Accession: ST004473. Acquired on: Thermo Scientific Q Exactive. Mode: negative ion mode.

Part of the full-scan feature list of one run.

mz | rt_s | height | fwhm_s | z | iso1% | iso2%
127.001 | 65 | 3.6e5 | 2 | - | - | -
208.935 | 65 | 3.3e5 | 1 | - | - | -
201.802 | 65 | 3.3e5 | 3 | - | - | -
120.988 | 65 | 2.9e5 | 1 | - | - | -
185.076 | 65 | 2.6e5 | 2 | - | - | -
74.962 | 65 | 2.6e5 | 2 | - | - | -
144.992 | 65 | 2.5e5 | 1 | - | - | -
179.038 | 81 | 6.0e5 | 4 | - | - | -
179.038 | 83 | 6.1e5 | 3 | - | - | -
179.038 | 86 | 5.9e5 | 5 | - | - | -
179.038 | 90 | 6.0e5 | 3 | - | - | -
179.038 | 92 | 5.8e5 | 3 | - | - | -
179.038 | 98 | 4.9e5 | 4 | - | - | -
179.038 | 103 | 4.4e5 | 2 | - | - | -
194.906 | 105 | 3.5e5 | 47 | - | - | -
179.038 | 107 | 4.1e5 | 3 | - | - | -
100.946 | 113 | 6.0e5 | 12 | - | - | -
179.038 | 113 | 4.7e5 | 7 | - | - | -
273.127 | 113 | 4.7e5 | 11 | - | - | -
649.126 | 113 | 2.4e5 | 13 | - | - | -
498.931 | 113 | 2.4e5 | 11 | - | - | -
298.943 | 113 | 3.1e5 | 12 | - | - | -
217.977 | 114 | 2.3e5 | 12 | - | - | -
305.049 | 115 | 2.5e5 | 11 | - | - | -
474.286 | 116 | 7.1e5 | 11 | - | - | -
239.997 | 116 | 6.2e5 | 15 | - | - | -
309.175 | 116 | 2.2e5 | 10 | - | - | -
242.911 | 116 | 8.4e5 | 16 | - | - | -
293.180 | 116 | 4.1e5 | 10 | 1 | 17 | -
421.227 | 116 | 2.7e5 | 12 | 1 | 24 | -
243.032 | 118 | 3.4e5 | 15 | - | - | -
212.003 | 118 | 2.8e5 | 12 | - | - | -
483.170 | 119 | 3.3e5 | 12 | 1 | 28 | -
240.914 | 119 | 1.3e6 | 15 | - | - | -
172.991 | 119 | 8.4e5 | 14 | 1 | 8 | -
250.145 | 119 | 4.8e5 | 12 | 1 | 15 | -
489.278 | 119 | 4.8e5 | 14 | - | - | -
327.181 | 119 | 3.6e5 | 11 | 1 | 22 | -
249.150 | 120 | 6.6e5 | 10 | - | - | -
263.165 | 120 | 2.4e5 | 11 | 1 | 20 | -
253.966 | 120 | 5.9e5 | 7 | 2 | 17 | -
504.945 | 120 | 3.2e5 | 6 | 1 | 19 | 70
316.135 | 122 | 2.3e5 | 6 | 2 | 36 | -
865.503 | 122 | 9.9e5 | 9 | 1 | 55 | 20
321.175 | 122 | 7.1e5 | 8 | 1 | 18 | 23
385.131 | 122 | 3.9e5 | 13 | 1 | 20 | -
235.098 | 122 | 3.1e5 | 11 | - | - | -
308.120 | 122 | 2.9e5 | 7 | 2 | 33 | -
243.992 | 122 | 2.2e5 | 15 | - | - | -
228.913 | 124 | 2.5e5 | 11 | - | - | -
316.117 | 124 | 2.3e5 | 11 | - | - | -
239.014 | 125 | 2.3e5 | 11 | - | - | -
299.078 | 125 | 1.3e6 | 17 | 1 | 16 | -
223.134 | 125 | 5.7e5 | 9 | 1 | 15 | -
216.034 | 125 | 5.2e5 | 14 | 1 | 11 | -
193.087 | 125 | 4.7e5 | 12 | - | - | -
221.046 | 125 | 3.8e5 | 10 | - | - | -
315.073 | 125 | 3.7e5 | 19 | - | - | -
432.222 | 125 | 9.7e5 | 7 | 1 | 28 | -
397.333 | 125 | 8.8e5 | 12 | - | - | -
291.615 | 125 | 5.5e5 | 5 | 2 | 33 | -
269.213 | 125 | 3.9e5 | 8 | 1 | 18 | -
551.268 | 125 | 2.7e5 | 11 | 1 | 34 | -
293.631 | 126 | 8.0e5 | 6 | 2 | 32 | -
286.623 | 127 | 1.4e6 | 5 | 2 | 33 | -
292.623 | 127 | 1.2e6 | 6 | 2 | 36 | -
285.615 | 127 | 6.1e5 | 6 | 2 | 33 | -
195.030 | 127 | 3.9e5 | 12 | - | - | -
193.051 | 127 | 1.1e6 | 8 | 1 | 11 | -
169.014 | 127 | 3.9e5 | 9 | - | - | -
207.066 | 128 | 3.0e5 | 10 | - | - | -
280.116 | 128 | 8.0e5 | 6 | - | - | -
356.289 | 128 | 4.5e5 | 11 | - | - | -
411.349 | 128 | 3.8e5 | 10 | - | - | -
553.284 | 129 | 2.9e5 | 10 | - | - | -
280.622 | 129 | 6.2e5 | 5 | 2 | 38 | -
165.056 | 129 | 1.7e6 | 8 | 1 | 11 | -
497.168 | 129 | 1.4e6 | 5 | 1 | 26 | -
255.088 | 129 | 8.9e5 | 6 | 2 | 24 | -
278.607 | 129 | 7.4e5 | 6 | 2 | 28 | -
179.035 | 130 | 1.0e6 | 7 | 1 | 13 | -
249.078 | 130 | 7.1e5 | 5 | - | - | -
121.066 | 130 | 2.4e5 | 8 | - | - | -
207.012 | 130 | 2.6e5 | 6 | - | - | -
450.302 | 131 | 6.5e5 | 5 | - | - | -
241.574 | 131 | 4.3e5 | 4 | - | - | -
474.302 | 131 | 3.2e5 | 6 | - | - | -
483.152 | 131 | 2.5e5 | 5 | - | - | -
234.065 | 132 | 3.5e5 | 5 | - | - | -
172.025 | 132 | 2.7e5 | 8 | - | - | -
817.502 | 132 | 5.4e5 | 5 | 1 | 55 | -
300.620 | 132 | 2.6e5 | 6 | - | - | -
794.506 | 132 | 2.5e5 | 4 | - | - | -
369.301 | 132 | 1.2e6 | 8 | 1 | 27 | -
428.318 | 132 | 6.8e5 | 6 | 1 | 45 | -
441.322 | 132 | 6.3e5 | 6 | - | - | -
465.431 | 132 | 5.0e5 | 5 | 1 | 34 | -
257.213 | 132 | 4.5e5 | 9 | - | - | -
361.151 | 132 | 2.3e5 | 12 | - | - | -
247.072 | 132 | 2.2e5 | 4 | - | - | -
239.129 | 132 | 8.5e5 | 10 | 1 | 16 | -
271.228 | 132 | 8.2e5 | 5 | 1 | 18 | -
451.306 | 132 | 2.8e5 | 6 | - | - | -
163.487 | 132 | 2.8e5 | 4 | - | - | -
285.244 | 132 | 2.2e5 | 5 | - | - | -
440.318 | 133 | 4.1e5 | 5 | - | - | -
279.160 | 133 | 2.5e5 | 7 | - | - | -
416.317 | 133 | 1.0e6 | 5 | - | - | -
327.462 | 133 | 5.9e5 | 2 | - | - | -
287.078 | 133 | 2.4e5 | 7 | - | - | -
423.385 | 134 | 1.7e6 | 6 | 1 | 35 | -
367.358 | 134 | 1.5e6 | 6 | 1 | 30 | -
314.242 | 134 | 1.1e6 | 6 | - | - | -
426.302 | 134 | 8.2e5 | 4 | - | - | -
414.305 | 134 | 5.6e5 | 5 | 1 | 37 | -
793.503 | 134 | 5.6e5 | 6 | - | - | -
795.518 | 134 | 4.0e5 | 4 | - | - | -
551.468 | 134 | 3.5e5 | 5 | - | - | -
465.395 | 134 | 3.4e5 | 4 | - | - | -
797.534 | 134 | 3.2e5 | 5 | - | - | -
473.165 | 134 | 3.1e5 | 6 | - | - | -
291.160 | 134 | 3.1e5 | 5 | - | - | -
342.237 | 134 | 3.0e5 | 4 | - | - | -
285.135 | 134 | 2.8e5 | 9 | - | - | -
437.400 | 134 | 2.7e5 | 6 | - | - | -
493.426 | 134 | 2.4e5 | 4 | - | - | -
511.328 | 134 | 2.3e5 | 3 | - | - | -
137.024 | 134 | 6.3e5 | 6 | - | - | -
427.306 | 134 | 5.2e5 | 6 | - | - | -
409.237 | 134 | 5.1e5 | 3 | - | - | -
360.300 | 134 | 3.9e5 | 5 | - | - | -
479.411 | 134 | 3.9e5 | 5 | - | - | -
387.276 | 134 | 3.8e5 | 5 | - | - | -
400.279 | 134 | 3.3e5 | 5 | - | - | -
693.583 | 134 | 3.0e5 | 2 | - | - | -
354.347 | 134 | 2.9e5 | 5 | - | - | -
409.369 | 134 | 2.3e5 | 2 | - | - | -
325.311 | 134 | 6.9e5 | 5 | - | - | -
451.379 | 134 | 6.3e5 | 6 | 1 | 32 | -
772.519 | 134 | 5.6e5 | 6 | - | - | -
181.087 | 134 | 4.4e5 | 4 | - | - | -
299.150 | 134 | 3.0e5 | 6 | - | - | -
510.424 | 134 | 2.8e5 | 3 | - | - | -
744.491 | 134 | 2.6e5 | 4 | - | - | -
507.406 | 134 | 2.2e5 | 2 | - | - | -
283.244 | 135 | 1.6e6 | 2 | 1 | 27 | -
395.353 | 135 | 9.7e5 | 5 | - | - | -
327.007 | 135 | 8.5e5 | 5 | - | - | -
351.327 | 135 | 7.2e5 | 4 | - | - | -
361.312 | 135 | 4.4e5 | 5 | - | - | -
371.244 | 135 | 3.0e5 | 7 | - | - | -
315.145 | 135 | 2.8e5 | 2 | - | - | -
453.286 | 135 | 2.5e5 | 4 | - | - | -
367.249 | 135 | 2.4e5 | 6 | - | - | -
415.271 | 135 | 2.3e5 | 5 | - | - | -
231.139 | 135 | 2.2e5 | 3 | - | - | -
493.390 | 135 | 4.6e5 | 6 | - | - | -
285.062 | 135 | 4.3e5 | 12 | - | - | -
455.302 | 135 | 2.8e5 | 5 | - | - | -
371.316 | 135 | 2.7e5 | 3 | - | - | -
253.072 | 135 | 2.6e5 | 2 | - | - | -
367.176 | 135 | 2.6e5 | 5 | - | - | -
296.112 | 135 | 2.5e5 | 3 | - | - | -
382.331 | 135 | 1.3e6 | 5 | 1 | 38 | -
657.487 | 135 | 1.1e6 | 4 | 1 | 37 | -
327.455 | 135 | 7.8e5 | 3 | - | - | -
509.421 | 135 | 6.8e5 | 5 | - | - | -
743.487 | 135 | 6.2e5 | 5 | - | - | -
659.505 | 135 | 5.9e5 | 3 | 1 | 48 | -
243.197 | 135 | 5.6e5 | 3 | - | - | -
325.217 | 135 | 5.2e5 | 6 | - | - | -
368.263 | 135 | 4.1e5 | 3 | - | - | -
241.145 | 135 | 3.8e5 | 6 | - | - | -
268.092 | 135 | 2.9e5 | 4 | - | - | -
379.322 | 135 | 2.8e5 | 3 | - | - | -
201.113 | 135 | 2.7e5 | 5 | - | - | -
353.161 | 135 | 2.4e5 | 6 | - | - | -
537.379 | 135 | 2.4e5 | 3 | - | - | -
269.067 | 135 | 2.4e5 | 8 | - | - | -
481.426 | 135 | 2.4e5 | 6 | - | - | -
401.291 | 135 | 2.3e5 | 2 | - | - | -
215.165 | 136 | 1.5e6 | 4 | - | - | -
335.296 | 136 | 1.3e6 | 5 | 1 | 28 | -
277.145 | 136 | 8.5e5 | 5 | - | - | -
392.317 | 136 | 7.9e5 | 5 | - | - | -
303.395 | 136 | 7.7e5 | 1 | - | - | -
453.359 | 136 | 5.8e5 | 11 | - | - | -
745.501 | 136 | 5.4e5 | 5 | 1 | 43 | -
455.375 | 136 | 5.3e5 | 6 | - | - | -
233.155 | 136 | 5.2e5 | 5 | - | - | -
257.176 | 136 | 3.8e5 | 3 | - | - | -
767.487 | 136 | 3.7e5 | 5 | - | - | -
747.516 | 136 | 3.1e5 | 4 | - | - | -
551.432 | 136 | 3.0e5 | 4 | - | - | -
369.119 | 136 | 2.9e5 | 12 | - | - | -
637.520 | 136 | 2.9e5 | 2 | - | - | -
307.119 | 136 | 2.9e5 | 4 | - | - | -
325.202 | 136 | 2.8e5 | 7 | - | - | -
317.249 | 136 | 2.8e5 | 3 | - | - | -
359.207 | 136 | 2.7e5 | 5 | - | - | -
